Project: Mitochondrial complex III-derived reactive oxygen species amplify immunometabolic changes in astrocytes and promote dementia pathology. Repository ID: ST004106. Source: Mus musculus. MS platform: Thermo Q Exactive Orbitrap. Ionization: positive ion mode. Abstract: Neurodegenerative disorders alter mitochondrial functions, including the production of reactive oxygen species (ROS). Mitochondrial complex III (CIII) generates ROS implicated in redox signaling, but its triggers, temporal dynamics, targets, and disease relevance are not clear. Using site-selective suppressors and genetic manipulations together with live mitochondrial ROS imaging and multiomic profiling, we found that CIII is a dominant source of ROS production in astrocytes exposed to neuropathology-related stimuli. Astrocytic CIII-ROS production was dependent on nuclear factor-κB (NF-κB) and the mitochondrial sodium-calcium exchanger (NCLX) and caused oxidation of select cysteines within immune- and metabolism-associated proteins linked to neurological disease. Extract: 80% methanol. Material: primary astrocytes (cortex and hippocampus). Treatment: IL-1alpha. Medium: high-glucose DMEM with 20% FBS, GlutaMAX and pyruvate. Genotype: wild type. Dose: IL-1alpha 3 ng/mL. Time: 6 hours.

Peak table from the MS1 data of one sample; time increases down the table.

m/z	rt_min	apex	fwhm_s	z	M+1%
185.954	3.69	8.7e4	13	-	-
226.980	3.69	3.5e4	15	-	-
248.010	3.71	3.8e4	13	-	-
246.012	3.74	8.5e4	13	-	-
197.103	3.80	3.5e4	79	-	-
260.185	3.83	3.0e5	49	-	-
240.143	3.89	3.5e4	50	-	-
245.099	3.91	9.4e4	45	-	-
223.117	3.94	6.5e4	44	-	-
188.091	3.94	5.4e4	25	-	-
126.066	3.96	8.6e4	32	-	-
86.023	4.00	3.5e4	194	-	-
302.196	4.03	1.1e5	49	1	24
207.081	4.03	7.0e4	21	-	-
184.030	4.03	4.5e4	173	-	-
151.071	4.07	4.7e4	21	-	-
258.169	4.09	5.5e4	39	-	-
152.070	4.14	4.0e5	9	1	10
202.216	4.14	4.8e4	36	-	-
153.078	4.14	4.6e4	17	-	-
118.088	4.16	6.7e4	7	-	-
84.057	4.16	3.4e4	45	-	-
100.039	4.18	5.0e4	205	-	-
124.076	4.18	4.5e4	29	-	-
134.060	4.20	1.4e5	19	-	-
140.082	4.20	5.3e4	195	-	-
214.087	4.20	3.7e4	13	-	-
304.211	4.29	1.4e5	38	-	-
83.058	4.31	3.0e4	50	-	-
704.577	4.34	3.2e4	155	-	-
460.088	4.38	3.2e4	24	-	-
148.097	4.40	3.0e5	21	1	9
272.185	4.40	1.5e5	28	-	-
118.089	4.40	6.1e4	7	-	-
399.026	4.45	2.2e5	24	1	24
415.000	4.45	4.3e4	25	-	-
459.035	4.45	3.9e4	25	-	-
459.085	4.47	8.4e4	21	-	-
706.536	4.49	3.5e4	165	-	-
500.061	4.49	3.5e4	21	-	-
440.053	4.51	4.6e4	24	1	30
416.250	4.51	4.2e4	34	-	-
168.065	4.51	3.8e4	26	-	-
456.985	4.51	3.2e4	28	-	-
174.149	4.51	3.0e4	25	-	-
374.170	4.55	8.9e4	77	1	24
84.057	4.55	3.3e4	5	-	-
142.086	4.60	4.6e4	30	-	-
137.082	4.60	3.7e4	150	-	-
84.057	4.62	3.3e4	20	-	-
162.058	4.64	3.8e4	15	-	-
85.076	4.71	8.9e4	5	-	-
206.117	4.71	4.1e4	20	-	-
118.122	4.75	5.5e4	19	-	-
164.017	4.75	4.9e4	158	-	-
130.164	4.77	4.4e4	21	-	-
176.105	4.80	4.5e4	106	-	-
130.155	4.80	3.7e4	13	-	-
204.993	4.82	5.2e4	176	-	-
130.154	4.82	4.0e4	23	-	-
244.154	4.84	1.8e5	21	1	15
266.138	4.84	5.0e4	20	-	-
304.962	4.89	3.1e4	113	-	-
223.009	4.91	4.1e4	108	-	-
290.195	4.91	3.1e4	16	-	-
240.101	4.95	5.5e4	20	-	-
175.029	4.95	4.9e4	17	-	-
283.103	4.95	4.4e4	20	-	-
305.085	4.95	3.0e4	21	-	-
151.061	4.98	9.5e4	23	-	-
118.082	4.98	3.2e4	41	-	-
165.044	4.98	3.0e4	28	-	-
165.044	5.00	3.5e4	35	-	-
150.112	5.02	1.2e5	17	-	-
107.967	5.06	9.5e4	36	-	-
148.993	5.06	4.6e4	35	-	-
168.025	5.06	4.6e4	11	-	-
176.037	5.11	4.4e4	16	-	-
160.133	5.13	2.7e5	21	1	11
209.052	5.13	1.9e5	9	-	-
165.045	5.15	5.1e4	19	-	-
84.057	5.15	3.3e4	21	-	-
251.077	5.22	2.2e5	17	1	10
273.059	5.24	9.8e4	17	-	-
224.029	5.29	5.1e4	15	-	-
325.064	5.29	4.0e4	13	-	-
284.087	5.29	3.6e4	12	-	-
165.045	5.35	5.1e4	5	-	-
118.082	5.35	3.1e4	28	-	-
134.117	5.38	3.9e5	16	-	-
222.959	5.38	3.9e4	117	-	-
190.050	5.44	5.2e4	19	-	-
200.103	5.46	3.5e5	15	1	9
165.045	5.46	4.5e4	11	-	-
128.953	5.49	2.3e5	232	-	-
183.076	5.49	1.8e5	17	1	9
222.084	5.49	1.4e5	15	-	-
182.033	5.49	1.0e5	178	-	-
276.180	5.58	3.1e5	16	1	15
115.086	5.58	1.0e5	16	-	-
236.095	5.58	8.9e4	15	-	-
114.061	5.62	8.9e4	8	-	-
165.043	5.64	7.2e4	46	-	-
84.057	5.64	3.7e4	32	-	-
118.082	5.64	3.5e4	33	-	-
352.967	5.64	3.5e4	85	-	-
170.117	5.66	1.7e5	13	-	-
222.007	5.66	3.5e4	90	-	-
274.164	5.66	3.1e4	12	-	-
114.070	5.69	2.0e5	14	1	14
188.128	5.69	1.0e5	16	-	-
112.087	5.69	3.6e4	122	-	-
176.037	5.69	3.6e4	14	-	-
115.063	5.71	3.2e5	14	1	5
152.022	5.71	1.9e5	14	-	-
177.074	5.71	1.8e5	14	-	-
249.106	5.71	1.0e5	10	-	-
246.181	5.71	4.8e4	12	-	-
326.207	5.71	4.4e4	46	-	-
116.082	5.71	3.0e4	13	-	-
237.083	5.73	8.5e4	14	-	-
148.042	5.73	6.3e4	13	-	-
158.030	5.73	3.6e4	13	-	-
278.059	5.75	6.7e4	16	-	-
231.145	5.75	6.1e4	14	-	-
228.122	5.75	5.4e4	10	-	-
192.101	5.75	4.4e4	24	-	-
330.165	5.75	3.9e4	14	-	-
265.106	5.75	3.5e4	12	-	-
360.062	5.75	3.1e4	16	-	-
114.059	5.77	5.2e4	12	-	-
255.093	5.77	4.2e4	13	-	-
114.076	5.77	3.2e4	9	-	-
122.060	5.77	3.0e4	197	-	-
114.062	5.79	1.4e5	14	-	-
197.128	5.82	1.2e5	14	-	-
166.072	5.82	5.8e4	14	-	-
181.031	5.84	9.1e4	50	-	-
197.001	5.84	3.7e4	18	-	-
203.006	5.86	5.3e4	73	-	-
227.018	5.88	3.5e4	58	-	-
268.132	5.90	4.8e4	13	-	-
118.082	5.90	3.8e4	42	-	-
330.973	5.92	8.5e4	79	-	-
165.045	5.92	7.2e4	17	-	-
329.989	5.92	3.5e4	101	-	-
329.006	5.95	1.6e5	85	1	16
210.079	5.95	7.7e4	13	-	-
312.999	5.95	6.2e4	38	-	-
207.028	5.97	7.3e4	76	-	-
240.120	5.97	4.4e4	14	-	-
286.996	5.99	5.3e4	95	-	-
219.136	5.99	4.0e4	14	-	-
164.143	5.99	3.6e4	195	-	-
244.033	5.99	3.2e4	39	-	-
206.087	5.99	3.1e4	16	-	-
225.020	6.01	1.2e5	68	-	-
264.017	6.01	8.0e4	68	-	-
288.030	6.01	7.6e4	86	1	24
412.976	6.01	4.5e4	80	-	-
432.008	6.01	4.5e4	54	1	44
267.031	6.01	4.4e4	51	-	-
371.999	6.01	3.8e4	65	-	-
102.128	6.03	1.9e5	40	-	-
199.041	6.03	1.1e5	70	-	-
311.020	6.03	6.0e4	48	-	-
269.010	6.03	5.4e4	54	1	29
247.053	6.03	4.8e4	53	-	-
284.959	6.03	3.2e4	71	-	-
226.082	6.03	3.1e4	13	-	-
223.041	6.05	2.2e5	65	-	-
104.992	6.05	1.5e5	332	-	-
208.025	6.05	1.0e5	93	-	-
262.977	6.05	7.4e4	83	-	-
347.004	6.05	4.9e4	67	1	37
241.154	6.08	2.1e5	17	1	13
308.007	6.08	6.1e4	75	1	30
350.018	6.08	6.0e4	72	1	39
306.028	6.10	1.3e5	76	1	32
139.050	6.10	1.2e5	20	-	-
84.057	6.10	3.6e4	22	-	-
248.004	6.12	6.2e4	88	-	-
263.027	6.12	5.0e4	63	-	-
121.039	6.12	4.3e4	14	-	-
183.028	6.12	3.5e4	46	-	-
117.113	6.14	8.0e4	29	-	-
153.090	6.14	5.8e4	173	-	-
85.076	6.14	4.6e4	9	-	-
229.154	6.16	4.0e5	13	1	11
175.045	6.16	3.2e5	13	1	10
210.100	6.16	2.7e5	128	-	-
197.027	6.16	9.3e4	14	-	-
165.044	6.16	8.9e4	23	-	-
225.038	6.16	6.3e4	53	-	-
243.983	6.16	5.7e4	62	-	-
167.091	6.16	5.5e4	17	-	-
118.082	6.16	3.9e4	25	-	-
309.041	6.16	3.7e4	54	-	-
271.063	6.16	3.1e4	16	-	-
216.071	6.18	2.2e5	14	1	13
249.081	6.18	6.8e4	17	-	-
254.027	6.18	3.4e4	14	-	-
146.019	6.21	6.5e4	172	-	-
224.042	6.21	5.0e4	55	-	-
84.057	6.21	3.7e4	5	-	-
206.087	6.23	3.3e4	13	-	-
206.067	6.25	3.9e4	80	-	-
200.054	6.34	2.3e5	14	1	9
175.001	6.34	1.3e5	18	-	-
201.039	6.34	6.2e4	25	-	-
178.072	6.34	3.3e4	16	-	-
548.290	6.34	3.0e4	13	-	-
127.123	6.36	1.2e5	18	-	-
104.107	6.36	1.1e5	23	-	-
195.099	6.36	8.9e4	20	-	-
249.001	6.36	7.0e4	92	-	-
244.026	6.36	6.6e4	18	-	-
389.015	6.36	4.8e4	44	-	-
138.043	6.36	4.3e4	18	-	-
260.062	6.36	4.1e4	16	-	-
222.012	6.36	3.8e4	19	-	-
279.068	6.36	3.2e4	9	-	-
202.067	6.38	8.5e4	17	-	-
102.066	6.38	6.2e4	27	-	-
183.022	6.38	5.3e4	16	-	-
242.015	6.38	3.9e4	16	-	-
286.036	6.38	3.3e4	16	-	-
223.052	6.40	8.8e4	18	1	20
325.034	6.40	7.8e4	17	1	30
242.047	6.40	6.0e4	17	1	27
330.026	6.40	5.5e4	14	1	27
262.988	6.40	4.7e4	16	-	-
351.011	6.40	4.7e4	9	-	-
241.018	6.40	4.5e4	10	-	-
288.016	6.40	4.0e4	17	-	-
222.042	6.40	3.2e4	10	-	-
244.089	6.42	2.5e5	12	1	11
186.054	6.42	1.5e5	18	-	-
348.038	6.42	8.5e4	52	-	-
220.044	6.42	5.8e4	12	-	-
332.005	6.42	5.5e4	17	1	28
143.030	6.42	5.4e4	14	-	-
265.062	6.42	4.3e4	17	-	-
307.021	6.42	3.2e4	9	-	-
165.044	6.45	6.4e4	34	-	-
283.023	6.45	4.0e4	16	-	-
98.071	6.47	3.3e5	18	-	-
451.014	6.47	4.3e4	17	1	46
178.086	6.49	2.1e5	17	1	8
206.069	6.51	3.8e4	12	-	-
165.045	6.53	7.1e4	8	-	-
298.020	6.53	4.6e4	10	-	-
317.065	6.53	4.2e4	14	-	-
112.050	6.55	1.7e5	15	-	-
202.155	6.57	1.4e5	14	-	-
330.090	6.57	1.0e5	10	-	-
308.108	6.57	8.5e4	12	-	-
228.097	6.57	8.3e4	15	-	-
152.070	6.57	7.3e4	26	-	-
238.011	6.57	6.5e4	11	-	-
298.070	6.57	4.6e4	8	-	-
494.073	6.57	3.9e4	8	-	-
250.080	6.57	3.1e4	16	-	-
149.059	6.60	2.0e5	5	-	-
412.069	6.60	5.9e4	14	1	41
120.102	6.60	4.8e4	17	-	-
118.090	6.60	4.3e4	144	-	-
453.095	6.60	3.5e4	14	-	-
292.052	6.60	3.2e4	10	-	-
103.054	6.62	2.9e5	5	-	-
270.058	6.62	2.4e5	19	1	22
352.061	6.62	1.9e5	17	1	24
286.150	6.62	1.0e5	11	-	-
513.105	6.62	3.8e4	10	-	-
403.077	6.62	3.4e4	7	-	-
457.118	6.64	1.1e5	16	1	37
370.109	6.64	7.5e4	16	-	-
416.078	6.64	5.0e4	16	-	-
495.074	6.64	4.6e4	15	-	-
288.119	6.64	4.5e4	12	-	-
381.095	6.64	3.4e4	6	-	-
120.084	6.66	1.3e5	12	-	-
541.198	6.66	1.2e5	12	-	-
504.264	6.66	7.6e4	11	-	-
183.113	6.66	6.7e4	12	-	-
328.098	6.66	5.8e4	16	-	-
286.089	6.66	5.2e4	11	-	-
349.040	6.66	4.6e4	21	-	-
546.174	6.66	4.6e4	9	-	-
286.032	6.66	4.0e4	7	-	-
172.075	6.66	4.0e4	10	-	-
259.190	6.66	3.9e4	139	-	-
473.124	6.66	3.8e4	11	-	-
172.133	6.66	3.3e4	15	-	-
248.076	6.68	3.5e5	15	1	14
131.049	6.68	2.8e5	15	-	-
120.075	6.68	1.6e5	12	-	-
250.050	6.68	1.3e5	26	-	-
148.075	6.68	8.7e4	14	-	-
270.108	6.68	8.4e4	15	-	-
158.081	6.68	6.6e4	21	-	-
622.185	6.68	5.7e4	11	-	-
161.107	6.68	5.1e4	10	-	-
251.076	6.68	4.5e4	15	-	-
517.127	6.68	4.3e4	11	-	-
172.152	6.68	4.2e4	290	-	-
660.139	6.68	4.0e4	9	-	-
474.094	6.68	3.7e4	9	-	-
266.053	6.68	3.6e4	31	-	-
140.070	6.68	3.5e4	24	-	-
127.050	6.68	3.2e4	73	-	-
77.038	6.70	8.7e4	7	-	-
589.459	6.70	8.4e4	37	-	-
327.058	6.70	8.2e4	15	-	-
435.673	6.70	8.1e4	7	2	60
292.077	6.70	8.1e4	12	-	-
121.078	6.70	7.9e4	12	-	-
308.097	6.70	7.2e4	11	-	-
540.687	6.70	7.1e4	7	-	-
158.096	6.70	6.5e4	40	-	-
226.023	6.70	5.5e4	11	-	-
272.055	6.70	5.2e4	16	-	-
84.057	6.70	4.6e4	30	-	-
368.085	6.70	4.0e4	12	-	-
174.112	6.70	3.6e4	59	-	-
307.113	6.70	3.4e4	10	-	-
139.086	6.70	3.2e4	136	-	-
168.076	6.70	3.2e4	16	-	-
156.102	6.70	3.2e4	18	-	-
202.122	6.70	3.0e4	104	-	-
149.059	6.72	4.1e5	11	1	13
167.083	6.72	3.8e5	15	-	-
416.142	6.72	2.9e5	12	1	35
234.076	6.72	2.7e5	28	-	-
562.176	6.72	1.4e5	11	1	42
311.134	6.72	1.1e5	16	-	-
435.136	6.72	1.0e5	12	1	31
727.241	6.72	1.0e5	11	-	-
728.244	6.72	9.2e4	9	1	48
451.110	6.72	8.7e4	12	1	34
266.086	6.72	8.3e4	15	-	-
91.054	6.72	7.7e4	12	-	-
119.073	6.72	6.3e4	13	-	-
353.133	6.72	5.7e4	10	-	-
529.698	6.72	5.0e4	9	-	-
870.337	6.72	4.9e4	7	-	-
189.073	6.72	4.7e4	13	-	-
871.340	6.72	4.7e4	6	-	-
618.213	6.72	4.2e4	9	-	-
323.053	6.72	3.9e4	11	-	-
171.076	6.72	3.9e4	65	-	-
142.050	6.72	3.6e4	52	-	-
168.025	6.72	3.4e4	13	-	-
172.116	6.72	3.3e4	17	-	-
723.270	6.72	3.0e4	5	-	-
540.195	6.74	3.1e5	11	-	-
104.107	6.74	1.2e5	9	-	-
107.049	6.74	9.3e4	15	-	-
473.093	6.74	9.1e4	14	-	-
375.115	6.74	7.7e4	14	-	-
530.198	6.74	6.6e4	7	-	-
250.073	6.74	6.3e4	14	-	-
397.110	6.74	5.9e4	12	-	-
542.193	6.74	5.2e4	11	-	-
391.082	6.74	3.6e4	15	-	-
225.013	6.74	3.2e4	11	-	-
600.202	6.74	3.1e4	7	-	-
409.123	6.74	3.1e4	10	-	-
166.076	6.76	2.6e5	16	-	-
313.082	6.76	6.6e4	19	-	-
229.227	6.76	5.8e4	294	-	-
185.165	6.76	4.9e4	55	-	-
181.162	6.76	4.6e4	122	-	-
471.145	6.76	4.2e4	12	-	-
339.079	6.78	5.2e4	11	-	-
414.098	6.78	4.6e4	7	-	-
317.097	6.78	4.1e4	6	-	-
134.129	6.78	3.6e4	9	-	-
126.128	6.78	3.5e4	81	-	-
153.066	6.78	3.3e4	81	-	-
76.076	6.80	3.1e5	13	-	-
148.097	6.80	1.9e5	15	-	-
245.149	6.80	7.7e4	16	-	-
293.046	6.80	4.3e4	9	-	-
291.107	6.80	3.6e4	15	-	-
169.096	6.80	3.4e4	35	-	-
484.228	6.82	2.2e5	9	1	40
506.211	6.82	1.4e5	7	1	32
811.601	6.82	5.8e4	17	-	-
193.154	6.82	3.5e4	13	-	-
118.122	6.84	2.9e5	16	1	9
234.022	6.84	1.9e5	12	-	-
382.158	6.84	1.5e5	10	1	30
132.987	6.84	8.5e4	11	-	-
423.134	6.84	7.4e4	7	-	-
528.192	6.84	5.2e4	7	-	-
251.036	6.84	3.9e4	11	-	-
379.170	6.86	2.5e5	12	1	39
360.176	6.86	1.9e5	11	1	24
117.113	6.86	1.7e5	23	-	-
